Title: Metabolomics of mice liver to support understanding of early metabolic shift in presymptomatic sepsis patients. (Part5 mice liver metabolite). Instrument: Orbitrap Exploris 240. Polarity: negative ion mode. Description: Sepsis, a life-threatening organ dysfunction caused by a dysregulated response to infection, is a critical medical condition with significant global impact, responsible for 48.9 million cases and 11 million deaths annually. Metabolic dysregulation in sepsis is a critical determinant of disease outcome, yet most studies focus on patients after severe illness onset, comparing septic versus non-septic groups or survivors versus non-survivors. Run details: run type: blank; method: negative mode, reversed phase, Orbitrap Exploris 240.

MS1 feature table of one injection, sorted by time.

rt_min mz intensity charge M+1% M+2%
14.04 372.901 3.4e4 - - -
14.05 263.866 4.9e4 - - -
14.05 324.846 3.9e4 - - -
14.05 330.899 3.1e4 - - -
14.05 414.851 2.7e4 - - -
14.06 305.870 4.3e4 - - -
14.06 349.867 4.0e4 - - -
14.06 191.843 3.4e4 - - -
14.06 210.916 3.3e4 - - -
14.06 532.810 3.2e4 - - -
14.06 426.103 3.1e4 - - -
14.06 75.009 2.6e4 - - -
14.07 525.771 4.5e4 - - -
14.07 186.114 2.9e4 - - -
14.09 482.811 6.3e4 - - -
14.09 384.874 5.6e4 - - -
14.09 552.794 5.4e4 - - -
14.09 367.877 4.8e4 - - -
14.09 157.863 4.6e4 - - -
14.09 342.825 4.5e4 - - -
14.09 673.705 4.1e4 - - -
14.09 566.772 3.1e4 - - -
14.09 220.945 3.0e4 - - -
14.09 100.953 2.8e4 - - -
14.10 754.740 5.2e4 - - -
14.10 294.880 4.5e4 - - -
14.10 519.778 3.9e4 - - -
14.10 594.837 3.0e4 - - -
14.12 561.865 9.7e4 - - -
14.12 259.872 8.3e4 - - -
14.12 262.858 7.2e4 - - -
14.12 229.862 6.8e4 - - -
14.12 216.854 6.4e4 - - -
14.12 280.869 6.3e4 - - -
14.12 245.856 6.3e4 - - -
14.12 225.799 6.2e4 - - -
14.12 309.857 6.0e4 - - -
14.12 513.829 5.7e4 - - -
14.12 583.811 5.3e4 - - -
14.12 230.869 5.2e4 - - -
14.12 307.893 5.2e4 - - -
14.12 244.884 4.9e4 - - -
14.12 336.879 4.0e4 - - -
14.12 306.924 3.9e4 - - -
14.12 230.905 3.9e4 - - -
14.12 654.721 3.7e4 - - -
14.12 203.074 3.4e4 - - -
14.12 526.810 3.4e4 - - -
14.12 488.779 3.3e4 - - -
14.14 327.831 4.9e4 - - -
14.14 219.845 4.0e4 - - -
14.14 256.921 3.2e4 - - -
14.14 190.923 2.8e4 - - -
14.14 159.878 2.5e4 - - -
14.15 426.829 3.8e4 - - -
14.15 173.876 3.7e4 - - -
14.15 517.778 3.3e4 - - -
14.15 246.908 3.3e4 - - -
14.16 158.939 9.3e4 - - -
14.16 86.947 8.0e4 - - -
14.16 175.962 7.7e4 - - -
14.16 202.929 6.9e4 - - -
14.16 131.935 6.1e4 - - -
14.16 102.942 6.0e4 - - -
14.16 130.940 5.2e4 - - -
14.16 672.780 4.5e4 - - -
14.16 178.961 3.3e4 - - -
14.16 184.890 3.2e4 - - -
14.16 132.960 2.9e4 - - -
14.16 234.932 2.6e4 - - -
14.17 793.690 4.1e4 - - -
14.17 171.932 4.0e4 - - -
14.17 187.098 3.1e4 - - -
14.17 468.816 2.6e4 - - -
14.18 212.921 5.7e4 - - -
14.18 657.716 4.3e4 - - -
14.19 312.836 9.7e4 - - -
14.19 197.924 6.9e4 - - -
14.19 297.865 6.4e4 - - -
14.19 550.799 6.4e4 - - -
14.19 165.894 5.7e4 - - -
14.19 136.892 4.9e4 - - -
14.19 162.934 4.8e4 - - -
14.19 385.163 4.7e4 - - -
14.19 143.914 4.6e4 - - -
14.19 292.883 4.5e4 - - -
14.19 222.841 4.4e4 - - -
14.19 358.841 4.1e4 - - -
14.19 159.947 3.8e4 - - -
14.19 522.776 3.6e4 - - -
14.19 120.908 3.5e4 - - -
14.19 208.977 3.3e4 - - -
14.19 199.894 3.3e4 - - -
14.19 531.756 3.2e4 - - -
14.20 418.846 5.8e4 - - -
14.20 215.934 5.1e4 - - -
14.20 135.895 5.1e4 - - -
14.20 290.854 3.6e4 - - -
14.20 129.933 3.3e4 - - -
14.20 228.897 3.0e4 - - -
